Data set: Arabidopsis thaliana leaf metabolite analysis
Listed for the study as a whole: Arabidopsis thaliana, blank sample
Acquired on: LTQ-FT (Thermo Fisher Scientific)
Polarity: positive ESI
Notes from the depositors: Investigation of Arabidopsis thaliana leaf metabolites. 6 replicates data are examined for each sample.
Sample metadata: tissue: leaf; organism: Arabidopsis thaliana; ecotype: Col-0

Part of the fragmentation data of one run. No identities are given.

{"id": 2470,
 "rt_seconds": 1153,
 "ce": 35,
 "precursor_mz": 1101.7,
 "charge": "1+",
 "mz": [339.2,391.3,485.2,486.3,504.1,607.2,632.3,647.3,648.4,665.3,666.3,745.3,891.4,892.3,1043.4,1044.5,1083.6,1084.6],
 "intensity": [0.04,0.04,0.14,0.09,0.04,0.10,0.04,0.22,0.07,1.00,0.27,0.05,0.06,0.11,0.28,0.09,0.22,0.14]}

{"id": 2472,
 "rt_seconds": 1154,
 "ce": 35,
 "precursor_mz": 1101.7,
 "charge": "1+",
 "mz": [339.3,391.2,485.2,486.2,504.3,607.3,632.4,647.3,648.3,665.3,666.3,834.3,891.4,892.3,1043.4,1044.6,1083.5,1084.5],
 "intensity": [0.06,0.04,0.13,0.09,0.04,0.09,0.05,0.21,0.07,1.00,0.25,0.04,0.04,0.14,0.34,0.07,0.20,0.12]}

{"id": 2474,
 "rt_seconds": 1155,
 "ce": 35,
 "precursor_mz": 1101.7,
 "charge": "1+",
 "mz": [339.1,485.3,486.3,607.3,632.3,647.3,648.2,665.3,666.4,745.4,834.4,859.4,891.4,892.4,1043.4,1044.5,1083.6,1084.7],
 "intensity": [0.07,0.16,0.08,0.10,0.04,0.19,0.06,1.00,0.22,0.04,0.04,0.03,0.05,0.10,0.25,0.08,0.22,0.11]}

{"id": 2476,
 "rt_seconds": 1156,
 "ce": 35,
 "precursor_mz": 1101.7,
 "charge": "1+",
 "mz": [339.1,485.3,486.3,504.3,607.3,632.4,647.3,648.3,665.3,666.3,834.4,891.5,892.4,988.3,1043.4,1044.5,1083.6,1084.7],
 "intensity": [0.05,0.15,0.10,0.06,0.13,0.04,0.23,0.06,1.00,0.25,0.04,0.04,0.14,0.04,0.31,0.06,0.19,0.11]}

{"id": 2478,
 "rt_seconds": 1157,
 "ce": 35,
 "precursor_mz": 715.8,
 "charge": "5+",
 "mz": [522.8,565.6,634.6,664.0,675.6,695.6,699.2,701.7,702.8,704.7,765.0,796.8,829.3,829.9,839.9,931.1,995.2],
 "intensity": [0.06,0.07,0.03,0.08,0.03,0.12,1.00,0.04,0.08,0.03,0.24,0.04,0.03,0.05,0.03,0.07,0.05]}

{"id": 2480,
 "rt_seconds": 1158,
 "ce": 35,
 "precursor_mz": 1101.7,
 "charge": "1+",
 "mz": [339.2,485.3,486.3,504.2,607.2,632.3,647.3,648.3,665.2,666.3,834.5,859.3,891.5,892.5,1043.4,1044.6,1083.5,1084.5],
 "intensity": [0.05,0.14,0.09,0.06,0.10,0.04,0.20,0.06,1.00,0.23,0.05,0.05,0.07,0.13,0.36,0.05,0.22,0.09]}

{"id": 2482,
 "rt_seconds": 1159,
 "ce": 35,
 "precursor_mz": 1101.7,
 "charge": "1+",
 "mz": [339.2,485.3,486.2,504.3,607.3,632.4,647.2,648.3,665.3,666.3,745.3,834.4,859.2,892.3,1043.4,1044.6,1083.5,1084.6],
 "intensity": [0.07,0.18,0.11,0.04,0.08,0.06,0.20,0.09,1.00,0.28,0.03,0.04,0.05,0.14,0.38,0.09,0.24,0.09]}

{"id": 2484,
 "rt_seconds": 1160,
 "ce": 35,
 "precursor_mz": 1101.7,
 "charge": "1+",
 "mz": [339.2,485.4,486.2,607.3,632.4,647.3,648.3,665.3,666.3,745.3,834.4,859.3,891.3,892.4,1043.4,1044.4,1083.5,1084.6],
 "intensity": [0.06,0.14,0.10,0.11,0.05,0.20,0.08,1.00,0.25,0.06,0.04,0.04,0.04,0.15,0.29,0.08,0.22,0.12]}

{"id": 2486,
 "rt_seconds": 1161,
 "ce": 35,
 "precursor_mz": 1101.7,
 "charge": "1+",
 "mz": [339.3,485.3,486.3,504.3,536.2,607.3,647.3,648.3,665.2,666.3,834.4,859.4,891.6,892.4,1043.3,1044.5,1083.6,1084.6],
 "intensity": [0.05,0.09,0.09,0.04,0.04,0.12,0.20,0.08,1.00,0.32,0.07,0.04,0.06,0.15,0.34,0.07,0.23,0.12]}

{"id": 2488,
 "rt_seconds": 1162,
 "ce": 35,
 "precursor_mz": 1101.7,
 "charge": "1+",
 "mz": [339.3,485.3,486.3,504.3,607.3,632.2,647.2,648.4,665.3,666.3,859.3,891.6,892.3,970.4,1043.4,1044.4,1083.6,1084.7],
 "intensity": [0.06,0.14,0.10,0.05,0.12,0.05,0.23,0.05,1.00,0.23,0.04,0.06,0.11,0.04,0.39,0.08,0.24,0.11]}

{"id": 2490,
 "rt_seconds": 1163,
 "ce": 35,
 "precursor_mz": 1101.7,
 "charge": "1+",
 "mz": [339.3,485.3,486.3,504.2,514.3,607.2,632.3,647.2,648.4,665.3,666.3,834.2,891.5,892.5,1043.4,1044.6,1083.6,1084.7],
 "intensity": [0.06,0.10,0.11,0.04,0.03,0.11,0.05,0.20,0.06,1.00,0.25,0.04,0.06,0.14,0.29,0.09,0.21,0.12]}

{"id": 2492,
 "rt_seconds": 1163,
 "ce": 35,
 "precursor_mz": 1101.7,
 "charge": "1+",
 "mz": [339.3,485.3,486.2,504.2,607.3,632.3,647.3,648.3,665.3,666.4,745.4,834.5,891.4,892.3,1043.4,1044.5,1083.6,1084.7],
 "intensity": [0.06,0.09,0.10,0.05,0.10,0.04,0.24,0.08,1.00,0.33,0.04,0.04,0.06,0.19,0.36,0.09,0.22,0.12]}

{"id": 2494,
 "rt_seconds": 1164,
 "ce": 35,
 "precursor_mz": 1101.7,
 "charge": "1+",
 "mz": [339.2,485.3,486.2,536.4,607.4,632.4,647.3,648.3,665.2,666.3,834.4,859.5,891.3,892.3,1043.4,1044.4,1083.6,1084.6],
 "intensity": [0.06,0.13,0.10,0.04,0.08,0.04,0.18,0.07,1.00,0.31,0.04,0.04,0.04,0.13,0.32,0.09,0.22,0.12]}

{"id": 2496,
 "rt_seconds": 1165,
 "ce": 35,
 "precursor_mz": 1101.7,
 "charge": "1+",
 "mz": [339.2,485.2,486.2,504.3,607.3,632.3,647.2,648.3,665.3,666.3,745.3,834.4,891.4,892.3,1043.4,1044.4,1083.5,1084.7],
 "intensity": [0.05,0.12,0.11,0.05,0.10,0.05,0.23,0.08,1.00,0.29,0.05,0.04,0.06,0.15,0.32,0.07,0.18,0.11]}

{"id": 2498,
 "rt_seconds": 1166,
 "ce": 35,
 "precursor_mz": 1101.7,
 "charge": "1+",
 "mz": [339.2,485.3,486.3,504.4,514.0,607.2,632.2,647.3,648.3,665.2,666.3,834.3,891.3,892.4,1043.4,1044.5,1083.6,1084.7],
 "intensity": [0.08,0.13,0.08,0.04,0.04,0.09,0.04,0.18,0.07,1.00,0.30,0.06,0.06,0.10,0.31,0.10,0.22,0.11]}

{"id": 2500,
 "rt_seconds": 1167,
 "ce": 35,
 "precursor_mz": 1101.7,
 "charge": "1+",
 "mz": [339.3,485.2,486.4,504.4,514.2,607.3,632.4,647.3,648.4,665.2,666.3,859.4,891.5,892.3,1043.4,1044.4,1083.6,1084.6],
 "intensity": [0.07,0.10,0.10,0.04,0.03,0.12,0.05,0.17,0.09,1.00,0.33,0.04,0.05,0.14,0.30,0.10,0.21,0.15]}

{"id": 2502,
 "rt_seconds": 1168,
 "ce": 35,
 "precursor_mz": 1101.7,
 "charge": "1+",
 "mz": [339.2,485.2,486.3,504.2,607.3,632.3,647.3,648.4,665.3,666.3,834.4,859.4,891.4,892.4,1043.4,1044.5,1083.5,1084.6],
 "intensity": [0.05,0.13,0.10,0.04,0.11,0.04,0.23,0.06,1.00,0.26,0.05,0.05,0.05,0.14,0.35,0.09,0.24,0.11]}

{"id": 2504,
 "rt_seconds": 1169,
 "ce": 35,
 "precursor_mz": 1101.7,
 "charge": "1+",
 "mz": [339.2,485.3,486.2,504.2,536.3,607.3,647.3,648.2,665.2,666.3,745.3,859.4,891.4,892.4,1043.4,1044.3,1083.6,1084.6],
 "intensity": [0.07,0.16,0.07,0.06,0.05,0.10,0.21,0.07,1.00,0.26,0.04,0.04,0.06,0.17,0.35,0.07,0.23,0.12]}

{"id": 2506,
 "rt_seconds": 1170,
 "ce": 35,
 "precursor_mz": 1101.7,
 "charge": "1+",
 "mz": [339.2,391.3,485.3,486.2,504.2,536.3,607.2,647.2,648.3,665.3,666.4,859.2,891.4,892.4,1043.4,1044.5,1083.6,1084.8],
 "intensity": [0.04,0.03,0.10,0.08,0.04,0.04,0.12,0.23,0.08,1.00,0.24,0.03,0.05,0.15,0.30,0.07,0.25,0.10]}

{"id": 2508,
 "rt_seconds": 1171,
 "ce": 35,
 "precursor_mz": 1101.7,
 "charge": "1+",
 "mz": [339.2,485.3,486.3,504.4,607.3,632.4,647.3,648.4,665.2,666.4,859.3,891.4,892.3,893.4,1043.4,1044.5,1083.6,1084.6],
 "intensity": [0.06,0.16,0.10,0.06,0.11,0.05,0.23,0.11,1.00,0.26,0.04,0.05,0.11,0.03,0.32,0.08,0.23,0.13]}

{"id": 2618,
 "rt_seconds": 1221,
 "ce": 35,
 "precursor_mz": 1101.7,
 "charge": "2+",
 "mz": [339.2,485.3,486.3,504.3,607.2,632.4,647.3,648.3,665.3,666.2,745.2,859.5,891.5,892.4,1043.4,1044.4,1083.5,1084.6],
 "intensity": [0.05,0.15,0.08,0.05,0.11,0.05,0.20,0.07,1.00,0.26,0.04,0.05,0.04,0.11,0.37,0.08,0.23,0.11]}

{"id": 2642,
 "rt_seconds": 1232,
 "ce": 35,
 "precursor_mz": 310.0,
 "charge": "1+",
 "mz": [175.2,180.1,202.0,208.1,209.1,223.0,237.9,244.0,245.2,265.9,266.9,280.0,281.1],
 "intensity": [0.13,0.05,0.33,0.09,0.11,0.03,0.04,0.92,0.26,0.62,0.07,1.00,0.13]}

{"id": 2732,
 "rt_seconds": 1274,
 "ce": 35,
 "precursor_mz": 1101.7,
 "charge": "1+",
 "mz": [339.3,485.3,486.2,504.3,607.3,632.3,647.3,648.3,665.3,666.4,745.4,834.3,891.6,892.4,1043.4,1044.4,1083.6,1084.5],
 "intensity": [0.06,0.10,0.09,0.05,0.10,0.05,0.16,0.06,1.00,0.26,0.03,0.04,0.04,0.13,0.37,0.07,0.23,0.12]}

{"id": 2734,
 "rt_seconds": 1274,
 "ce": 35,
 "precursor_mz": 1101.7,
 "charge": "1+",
 "mz": [485.3,486.2,504.3,607.3,632.4,647.2,648.3,665.3,666.3,745.3,834.5,859.3,891.7,892.4,1043.4,1044.5,1083.5,1084.6],
 "intensity": [0.14,0.10,0.05,0.12,0.05,0.20,0.07,1.00,0.28,0.05,0.05,0.06,0.09,0.10,0.34,0.10,0.26,0.15]}

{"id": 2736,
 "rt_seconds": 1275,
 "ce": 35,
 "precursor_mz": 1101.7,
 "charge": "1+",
 "mz": [339.2,485.2,486.2,504.3,607.3,632.3,647.2,648.1,665.3,666.3,834.4,859.4,891.8,892.5,1043.4,1044.4,1083.5,1084.6],
 "intensity": [0.04,0.11,0.07,0.04,0.09,0.06,0.21,0.06,1.00,0.29,0.04,0.05,0.12,0.09,0.27,0.12,0.23,0.14]}

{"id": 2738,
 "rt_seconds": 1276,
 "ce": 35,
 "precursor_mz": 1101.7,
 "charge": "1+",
 "mz": [485.2,486.2,504.2,514.1,607.3,632.2,647.3,648.3,665.3,666.3,745.3,834.4,891.6,892.5,1043.4,1044.4,1083.5,1084.7],
 "intensity": [0.13,0.10,0.05,0.05,0.09,0.04,0.20,0.06,1.00,0.25,0.04,0.05,0.05,0.11,0.29,0.08,0.17,0.13]}

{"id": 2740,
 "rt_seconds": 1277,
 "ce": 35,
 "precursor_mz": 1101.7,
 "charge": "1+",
 "mz": [339.3,485.2,486.3,607.3,632.3,647.3,648.4,665.2,666.3,745.3,834.3,859.2,891.5,892.3,1043.4,1044.5,1083.6,1084.6],
 "intensity": [0.05,0.12,0.11,0.11,0.06,0.19,0.06,1.00,0.29,0.05,0.06,0.05,0.06,0.13,0.33,0.13,0.23,0.13]}

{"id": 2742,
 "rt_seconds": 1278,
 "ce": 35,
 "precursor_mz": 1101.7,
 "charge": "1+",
 "mz": [339.2,485.2,486.2,504.4,607.3,647.2,648.3,665.2,666.3,745.6,859.4,891.4,892.3,978.0,1043.3,1044.5,1083.6,1084.6],
 "intensity": [0.05,0.16,0.11,0.03,0.09,0.20,0.07,1.00,0.29,0.05,0.04,0.04,0.14,0.03,0.34,0.06,0.23,0.11]}

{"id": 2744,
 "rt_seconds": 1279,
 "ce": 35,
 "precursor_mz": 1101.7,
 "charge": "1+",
 "mz": [339.2,485.3,486.3,504.4,607.3,647.3,648.3,665.3,666.4,745.3,834.4,859.5,891.6,892.4,1043.4,1044.5,1083.6,1084.6],
 "intensity": [0.05,0.14,0.11,0.06,0.08,0.25,0.08,1.00,0.26,0.04,0.05,0.04,0.04,0.12,0.31,0.08,0.19,0.10]}

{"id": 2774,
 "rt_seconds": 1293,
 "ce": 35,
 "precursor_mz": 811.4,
 "mz": [308.3,456.3,665.9,666.9,680.0,681.0,722.3,723.1,728.0,736.2,737.0,738.0,788.1,788.9,793.1,794.0,801.5,802.2],
 "intensity": [0.05,0.05,0.22,0.05,0.89,0.22,0.12,0.13,0.09,1.00,0.99,0.13,0.30,0.11,0.11,0.06,0.09,0.10]}

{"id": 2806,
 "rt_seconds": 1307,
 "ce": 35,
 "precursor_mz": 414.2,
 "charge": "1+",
 "mz": [184.1,202.1,252.1,381.0],
 "intensity": [0.06,0.05,1.00,0.26]}

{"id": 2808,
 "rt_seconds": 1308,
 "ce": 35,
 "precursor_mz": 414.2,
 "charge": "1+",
 "mz": [184.2,202.1,252.2,381.0],
 "intensity": [0.07,0.05,1.00,0.27]}

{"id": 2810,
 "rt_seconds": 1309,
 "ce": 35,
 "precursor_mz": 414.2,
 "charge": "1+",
 "mz": [184.3,202.2,252.1,381.1],
 "intensity": [0.06,0.05,1.00,0.25]}

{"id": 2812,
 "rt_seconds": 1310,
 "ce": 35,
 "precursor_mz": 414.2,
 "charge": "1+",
 "mz": [184.1,202.2,252.0,381.1],
 "intensity": [0.06,0.04,1.00,0.26]}

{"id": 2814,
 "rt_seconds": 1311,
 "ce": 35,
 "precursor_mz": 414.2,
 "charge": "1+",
 "mz": [184.1,202.1,252.1,381.0],
 "intensity": [0.07,0.05,1.00,0.26]}

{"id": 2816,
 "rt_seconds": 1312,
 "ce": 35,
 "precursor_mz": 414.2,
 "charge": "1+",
 "mz": [184.1,202.2,252.1,381.1],
 "intensity": [0.06,0.04,1.00,0.24]}

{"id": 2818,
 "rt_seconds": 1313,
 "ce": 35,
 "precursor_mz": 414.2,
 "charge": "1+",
 "mz": [184.1,202.2,252.1,381.0],
 "intensity": [0.06,0.05,1.00,0.26]}

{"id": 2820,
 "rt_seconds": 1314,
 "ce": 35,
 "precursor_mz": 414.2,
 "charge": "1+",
 "mz": [184.1,202.2,252.1,381.1],
 "intensity": [0.06,0.05,1.00,0.23]}

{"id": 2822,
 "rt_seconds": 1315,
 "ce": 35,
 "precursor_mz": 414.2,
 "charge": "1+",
 "mz": [184.1,202.2,252.0,381.1],
 "intensity": [0.07,0.05,1.00,0.26]}

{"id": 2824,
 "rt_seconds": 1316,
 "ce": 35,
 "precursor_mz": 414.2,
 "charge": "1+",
 "mz": [184.2,202.3,252.1,381.0],
 "intensity": [0.07,0.05,1.00,0.26]}

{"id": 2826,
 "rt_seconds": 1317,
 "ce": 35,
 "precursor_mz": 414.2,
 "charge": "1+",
 "mz": [184.1,202.1,252.1,381.1],
 "intensity": [0.05,0.05,1.00,0.26]}

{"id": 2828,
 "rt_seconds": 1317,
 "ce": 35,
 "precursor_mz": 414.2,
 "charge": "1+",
 "mz": [184.1,202.2,252.1,381.0],
 "intensity": [0.06,0.04,1.00,0.26]}

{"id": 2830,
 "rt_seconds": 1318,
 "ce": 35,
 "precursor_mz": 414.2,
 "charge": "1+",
 "mz": [184.1,202.2,252.0,381.1],
 "intensity": [0.06,0.05,1.00,0.28]}

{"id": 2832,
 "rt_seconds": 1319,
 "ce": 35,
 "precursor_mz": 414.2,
 "mz": [184.1,202.1,252.1,380.5,381.2],
 "intensity": [0.07,0.04,1.00,0.04,0.21]}

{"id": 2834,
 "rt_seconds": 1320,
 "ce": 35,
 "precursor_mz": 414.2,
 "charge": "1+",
 "mz": [184.1,202.2,252.1,381.0],
 "intensity": [0.06,0.05,1.00,0.25]}

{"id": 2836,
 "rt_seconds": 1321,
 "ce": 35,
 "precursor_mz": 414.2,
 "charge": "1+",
 "mz": [184.1,202.3,252.1,381.1],
 "intensity": [0.06,0.05,1.00,0.25]}

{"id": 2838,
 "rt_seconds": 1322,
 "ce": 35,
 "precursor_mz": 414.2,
 "mz": [184.2,202.1,252.1,381.0],
 "intensity": [0.07,0.05,1.00,0.28]}

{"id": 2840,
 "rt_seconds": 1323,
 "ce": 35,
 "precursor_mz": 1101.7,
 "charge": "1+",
 "mz": [339.2,485.3,486.2,504.2,607.3,632.3,647.3,648.4,665.3,666.2,834.3,859.3,891.3,892.4,1043.4,1044.6,1083.5,1084.6],
 "intensity": [0.06,0.13,0.07,0.06,0.09,0.05,0.26,0.07,1.00,0.27,0.04,0.04,0.03,0.15,0.37,0.06,0.25,0.10]}

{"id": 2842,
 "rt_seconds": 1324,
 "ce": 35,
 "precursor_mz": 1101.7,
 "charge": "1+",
 "mz": [339.2,485.3,486.2,504.3,607.2,632.3,647.3,648.3,665.3,666.3,834.2,859.4,891.4,892.4,1043.4,1044.4,1083.6,1084.6],
 "intensity": [0.06,0.14,0.09,0.04,0.10,0.05,0.22,0.10,1.00,0.29,0.06,0.03,0.04,0.17,0.27,0.10,0.18,0.12]}

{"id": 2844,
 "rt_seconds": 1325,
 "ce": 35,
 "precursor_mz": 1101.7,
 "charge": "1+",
 "mz": [339.2,485.3,486.3,504.3,607.2,647.2,648.3,665.3,666.4,745.3,834.2,891.5,892.3,1043.5,1044.4,1080.0,1083.6,1084.6],
 "intensity": [0.06,0.13,0.08,0.06,0.11,0.24,0.10,1.00,0.26,0.05,0.05,0.07,0.14,0.34,0.11,0.06,0.23,0.13]}

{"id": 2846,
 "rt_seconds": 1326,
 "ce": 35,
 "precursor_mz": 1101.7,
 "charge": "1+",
 "mz": [339.2,391.2,485.3,486.3,607.2,632.3,647.2,648.3,665.3,666.3,745.3,834.3,859.3,892.3,1043.4,1044.4,1083.6,1084.7],
 "intensity": [0.05,0.04,0.14,0.09,0.12,0.07,0.20,0.07,1.00,0.28,0.07,0.07,0.05,0.15,0.34,0.09,0.27,0.15]}

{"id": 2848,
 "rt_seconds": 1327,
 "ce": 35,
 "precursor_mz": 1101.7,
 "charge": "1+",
 "mz": [339.1,391.2,485.2,486.2,536.1,607.3,647.2,648.2,665.2,666.3,834.2,859.2,891.4,892.4,1043.4,1044.5,1083.6,1084.7],
 "intensity": [0.06,0.03,0.11,0.10,0.05,0.08,0.16,0.06,1.00,0.21,0.05,0.04,0.07,0.12,0.35,0.08,0.22,0.10]}

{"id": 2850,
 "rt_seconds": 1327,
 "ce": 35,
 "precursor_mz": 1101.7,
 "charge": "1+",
 "mz": [339.2,485.3,486.4,504.3,598.5,607.3,647.3,648.3,665.3,666.3,745.3,834.4,891.3,892.3,1043.4,1044.5,1083.5,1084.6],
 "intensity": [0.05,0.14,0.12,0.05,0.05,0.09,0.21,0.09,1.00,0.28,0.05,0.06,0.06,0.10,0.37,0.10,0.22,0.14]}

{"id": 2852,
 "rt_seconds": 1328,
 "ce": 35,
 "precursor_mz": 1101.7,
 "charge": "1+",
 "mz": [339.1,485.3,486.2,504.2,607.3,632.3,647.3,648.3,665.2,666.3,745.3,834.2,891.5,892.3,1043.3,1044.5,1083.5,1084.6],
 "intensity": [0.04,0.13,0.07,0.05,0.09,0.04,0.22,0.08,1.00,0.23,0.04,0.06,0.05,0.12,0.38,0.05,0.22,0.13]}

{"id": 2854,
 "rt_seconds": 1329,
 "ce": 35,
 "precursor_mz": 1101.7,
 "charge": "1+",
 "mz": [339.2,485.1,486.2,504.3,514.3,607.3,632.4,647.2,648.3,665.3,666.3,834.3,891.2,892.3,1043.4,1044.5,1083.6,1084.7],
 "intensity": [0.03,0.10,0.12,0.03,0.04,0.10,0.05,0.15,0.07,1.00,0.30,0.04,0.07,0.14,0.31,0.10,0.25,0.12]}

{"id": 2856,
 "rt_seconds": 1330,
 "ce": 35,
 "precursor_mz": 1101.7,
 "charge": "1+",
 "mz": [339.3,485.3,486.2,607.3,632.3,647.3,648.3,665.3,666.2,745.3,834.3,859.4,891.2,892.3,1043.3,1044.4,1083.6,1084.7],
 "intensity": [0.05,0.14,0.12,0.10,0.06,0.19,0.06,1.00,0.23,0.04,0.05,0.05,0.04,0.15,0.37,0.09,0.23,0.13]}

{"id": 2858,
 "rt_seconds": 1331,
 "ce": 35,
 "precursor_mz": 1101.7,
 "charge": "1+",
 "mz": [339.1,391.4,485.2,486.3,607.3,632.3,647.2,648.3,665.2,666.3,745.4,833.6,891.5,892.4,1043.4,1044.5,1083.6,1084.7],
 "intensity": [0.07,0.04,0.15,0.10,0.13,0.03,0.28,0.05,1.00,0.27,0.04,0.04,0.08,0.13,0.29,0.09,0.18,0.13]}

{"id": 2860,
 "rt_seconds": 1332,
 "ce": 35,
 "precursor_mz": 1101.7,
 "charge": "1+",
 "mz": [339.2,485.3,486.2,607.3,608.2,632.3,647.2,648.3,665.2,666.3,891.4,892.3,893.4,1043.4,1044.4,1083.5,1084.6,1085.5],
 "intensity": [0.05,0.16,0.11,0.11,0.05,0.07,0.17,0.06,1.00,0.38,0.05,0.17,0.09,0.37,0.20,0.22,0.12,0.06]}

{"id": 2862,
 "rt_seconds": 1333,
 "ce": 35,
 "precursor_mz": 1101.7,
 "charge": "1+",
 "mz": [339.2,485.3,486.3,514.3,607.3,632.3,647.3,648.2,665.2,666.2,745.2,834.4,859.4,892.4,1043.4,1044.4,1083.6,1084.6],
 "intensity": [0.10,0.15,0.11,0.05,0.09,0.06,0.24,0.10,1.00,0.37,0.06,0.06,0.07,0.18,0.36,0.10,0.27,0.16]}

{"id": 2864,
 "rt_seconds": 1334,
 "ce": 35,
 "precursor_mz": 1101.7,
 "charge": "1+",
 "mz": [339.1,485.2,486.3,504.2,536.3,607.3,632.2,647.3,648.2,665.2,666.3,859.2,891.4,892.4,1043.4,1044.5,1083.6,1084.6],
 "intensity": [0.05,0.12,0.09,0.04,0.04,0.08,0.04,0.21,0.07,1.00,0.27,0.04,0.05,0.14,0.30,0.06,0.19,0.11]}

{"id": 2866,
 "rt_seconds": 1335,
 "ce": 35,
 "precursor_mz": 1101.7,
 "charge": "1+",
 "mz": [339.1,485.3,486.2,504.3,607.4,608.3,632.3,647.3,648.4,665.2,666.3,834.4,891.4,892.3,1043.4,1044.5,1083.6,1084.5],
 "intensity": [0.05,0.10,0.09,0.06,0.11,0.04,0.04,0.19,0.08,1.00,0.29,0.04,0.06,0.14,0.32,0.07,0.23,0.12]}

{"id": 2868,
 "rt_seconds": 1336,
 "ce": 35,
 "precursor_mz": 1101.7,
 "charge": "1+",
 "mz": [485.3,486.2,536.2,598.4,607.3,632.2,647.3,648.3,665.2,666.4,834.4,891.5,892.3,1043.4,1044.3,1060.6,1083.6,1084.6],
 "intensity": [0.11,0.12,0.06,0.05,0.09,0.05,0.18,0.06,1.00,0.27,0.05,0.05,0.13,0.31,0.09,0.05,0.20,0.14]}

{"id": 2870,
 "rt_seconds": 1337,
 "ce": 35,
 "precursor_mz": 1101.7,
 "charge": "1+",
 "mz": [339.2,485.3,486.1,514.1,607.2,632.2,647.2,648.2,665.3,666.3,745.4,834.3,891.5,892.4,1043.5,1044.5,1083.6,1084.7],
 "intensity": [0.06,0.13,0.10,0.04,0.10,0.03,0.19,0.08,1.00,0.24,0.04,0.04,0.06,0.12,0.27,0.06,0.21,0.10]}

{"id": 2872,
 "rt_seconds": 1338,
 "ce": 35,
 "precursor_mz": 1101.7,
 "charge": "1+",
 "mz": [339.2,485.3,486.2,514.3,598.3,607.4,632.3,647.3,648.4,665.3,666.3,834.4,891.5,892.4,1043.4,1044.5,1083.7,1084.7],
 "intensity": [0.06,0.11,0.09,0.04,0.04,0.08,0.05,0.22,0.04,1.00,0.25,0.04,0.04,0.13,0.35,0.09,0.24,0.10]}

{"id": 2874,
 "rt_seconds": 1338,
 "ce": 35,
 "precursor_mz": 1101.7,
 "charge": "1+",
 "mz": [339.2,485.4,486.3,504.2,514.3,607.2,647.3,648.3,665.3,666.3,834.3,859.4,891.4,892.5,1043.4,1044.3,1083.6,1084.7],
 "intensity": [0.06,0.14,0.10,0.04,0.04,0.10,0.24,0.06,1.00,0.31,0.04,0.04,0.05,0.16,0.31,0.10,0.20,0.13]}

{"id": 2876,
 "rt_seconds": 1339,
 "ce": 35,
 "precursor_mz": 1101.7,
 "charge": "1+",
 "mz": [485.3,486.3,504.2,607.2,632.3,647.3,648.3,665.3,666.4,834.4,891.8,892.4,988.5,1043.4,1044.4,1063.7,1083.5,1084.6],
 "intensity": [0.11,0.08,0.06,0.12,0.05,0.16,0.08,1.00,0.21,0.04,0.05,0.15,0.04,0.32,0.07,0.05,0.23,0.14]}

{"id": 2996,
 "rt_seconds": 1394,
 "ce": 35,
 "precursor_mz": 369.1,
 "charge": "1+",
 "mz": [207.1],
 "intensity": [1.00]}

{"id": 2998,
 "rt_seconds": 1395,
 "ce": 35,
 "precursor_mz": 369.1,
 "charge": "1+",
 "mz": [207.1],
 "intensity": [1.00]}

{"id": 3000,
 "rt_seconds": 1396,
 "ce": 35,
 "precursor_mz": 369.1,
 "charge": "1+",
 "mz": [207.0],
 "intensity": [1.00]}

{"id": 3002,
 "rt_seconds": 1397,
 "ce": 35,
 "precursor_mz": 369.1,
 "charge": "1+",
 "mz": [207.1],
 "intensity": [1.00]}

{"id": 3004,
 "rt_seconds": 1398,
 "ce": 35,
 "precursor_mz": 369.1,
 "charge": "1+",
 "mz": [207.1],
 "intensity": [1.00]}

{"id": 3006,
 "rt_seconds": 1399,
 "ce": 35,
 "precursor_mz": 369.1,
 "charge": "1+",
 "mz": [207.0],
 "intensity": [1.00]}

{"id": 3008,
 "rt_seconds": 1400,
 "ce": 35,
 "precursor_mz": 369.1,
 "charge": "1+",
 "mz": [207.1],
 "intensity": [1.00]}

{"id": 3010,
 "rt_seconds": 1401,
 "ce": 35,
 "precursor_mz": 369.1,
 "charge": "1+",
 "mz": [207.1],
 "intensity": [1.00]}
